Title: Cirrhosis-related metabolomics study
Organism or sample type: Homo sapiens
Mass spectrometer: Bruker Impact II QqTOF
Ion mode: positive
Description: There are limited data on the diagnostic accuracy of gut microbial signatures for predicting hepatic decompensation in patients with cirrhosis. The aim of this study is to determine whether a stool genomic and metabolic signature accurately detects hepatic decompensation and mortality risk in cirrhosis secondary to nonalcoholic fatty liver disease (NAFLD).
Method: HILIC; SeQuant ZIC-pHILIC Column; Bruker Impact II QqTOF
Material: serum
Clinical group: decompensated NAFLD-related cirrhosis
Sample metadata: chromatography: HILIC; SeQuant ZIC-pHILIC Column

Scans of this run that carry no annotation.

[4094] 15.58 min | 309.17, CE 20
84.09;1.000,128.07;0.353,130.09;0.291,225.13;0.251,273.15;0.513,291.16;0.327,309.17;0.898.

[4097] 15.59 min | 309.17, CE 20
81.04;0.313,84.08;1.000,128.08;0.652,130.09;0.290,147.12;0.219,225.13;0.474,273.15;0.595,291.16;0.610,309.17;0.784.

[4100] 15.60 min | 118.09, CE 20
118.09;1.000.

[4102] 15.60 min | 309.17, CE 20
81.04;0.181,84.09;0.939,128.08;0.575,130.09;0.256,225.13;0.433,273.15;0.555,291.16;0.384,309.17;1.000.

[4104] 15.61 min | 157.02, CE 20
83.06;0.169,98.98;0.268,110.08;1.000.

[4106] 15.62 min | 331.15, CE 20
331.16;1.000.

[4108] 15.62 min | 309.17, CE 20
84.08;1.000,110.06;0.165,128.08;0.566,130.09;0.390,225.13;0.301,273.15;0.559,291.16;0.309,309.17;0.905.

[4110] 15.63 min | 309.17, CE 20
84.08;0.696,128.08;0.542,130.09;0.383,225.13;0.390,273.15;0.368,291.16;0.413,309.17;1.000.

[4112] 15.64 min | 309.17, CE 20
84.08;1.000,128.08;0.590,130.09;0.337,147.12;0.136,225.13;0.382,273.15;0.441,291.16;0.373,309.17;0.914.

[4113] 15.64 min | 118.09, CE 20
118.09;1.000.

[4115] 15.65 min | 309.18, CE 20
81.04;0.154,84.09;1.000,96.05;0.165,110.07;0.151,128.08;0.743,130.09;0.420,147.12;0.187,225.13;0.490,273.15;0.647,291.16;0.417,309.17;0.847.

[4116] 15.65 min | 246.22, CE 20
88.08;0.361,246.21;1.000.

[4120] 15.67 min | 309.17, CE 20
84.08;1.000,110.07;0.202,128.08;0.605,130.09;0.388,147.12;0.105,225.13;0.308,273.15;0.558,291.16;0.408,309.17;0.917.

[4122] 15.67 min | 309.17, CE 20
81.04;0.129,84.08;0.823,110.07;0.107,128.08;0.589,130.09;0.378,147.12;0.135,225.13;0.380,273.15;0.534,274.16;0.097,291.16;0.346,309.17;1.000.

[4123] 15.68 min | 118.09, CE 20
118.09;1.000.

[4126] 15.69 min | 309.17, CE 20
81.04;0.183,84.08;0.902,111.05;0.103,128.08;0.854,130.09;0.385,147.12;0.137,225.13;0.403,255.14;0.106,273.15;0.630,291.16;0.317,309.17;1.000.

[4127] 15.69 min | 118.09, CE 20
118.09;1.000.

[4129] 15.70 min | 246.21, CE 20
228.20;0.297,246.21;1.000.

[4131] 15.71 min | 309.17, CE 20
81.04;0.114,84.08;0.814,110.07;0.149,128.08;0.583,130.09;0.412,225.13;0.438,255.14;0.089,273.15;0.481,274.15;0.080,291.16;0.426,309.17;1.000.

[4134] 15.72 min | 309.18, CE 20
81.04;0.176,84.09;0.846,110.06;0.124,111.05;0.098,128.08;0.666,130.09;0.397,147.12;0.128,225.13;0.507,255.14;0.104,273.15;0.609,291.16;0.447,309.17;1.000.

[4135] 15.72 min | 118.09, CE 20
118.09;1.000.

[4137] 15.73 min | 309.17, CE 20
81.04;0.092,82.07;0.082,84.08;1.000,110.06;0.149,111.05;0.102,128.08;0.517,130.09;0.376,147.12;0.123,225.13;0.391,255.14;0.081,273.15;0.517,291.16;0.364,309.17;0.923.

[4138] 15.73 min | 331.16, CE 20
211.11;0.496,331.16;1.000.

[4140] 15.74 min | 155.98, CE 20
110.08;1.000.

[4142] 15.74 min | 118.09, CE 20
72.08;0.320,118.09;1.000.

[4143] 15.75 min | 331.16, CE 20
211.11;0.350,331.15;1.000.

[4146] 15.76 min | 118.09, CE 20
118.09;1.000.

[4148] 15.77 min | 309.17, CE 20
81.04;0.118,84.09;1.000,110.06;0.149,111.05;0.126,128.08;0.652,130.09;0.511,147.12;0.106,225.13;0.412,226.14;0.093,273.15;0.590,291.16;0.377,309.17;0.977.

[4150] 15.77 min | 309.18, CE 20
82.07;0.091,84.09;1.000,86.10;0.102,96.05;0.100,110.06;0.117,111.05;0.104,128.08;0.749,130.09;0.409,147.12;0.124,225.13;0.509,255.14;0.096,273.15;0.567,274.16;0.098,291.16;0.405,309.17;0.989.

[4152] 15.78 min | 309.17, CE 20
81.04;0.117,82.07;0.109,84.09;0.961,110.07;0.141,111.05;0.101,128.08;0.805,130.09;0.315,147.12;0.087,225.13;0.466,273.15;0.611,291.16;0.441,309.17;1.000.
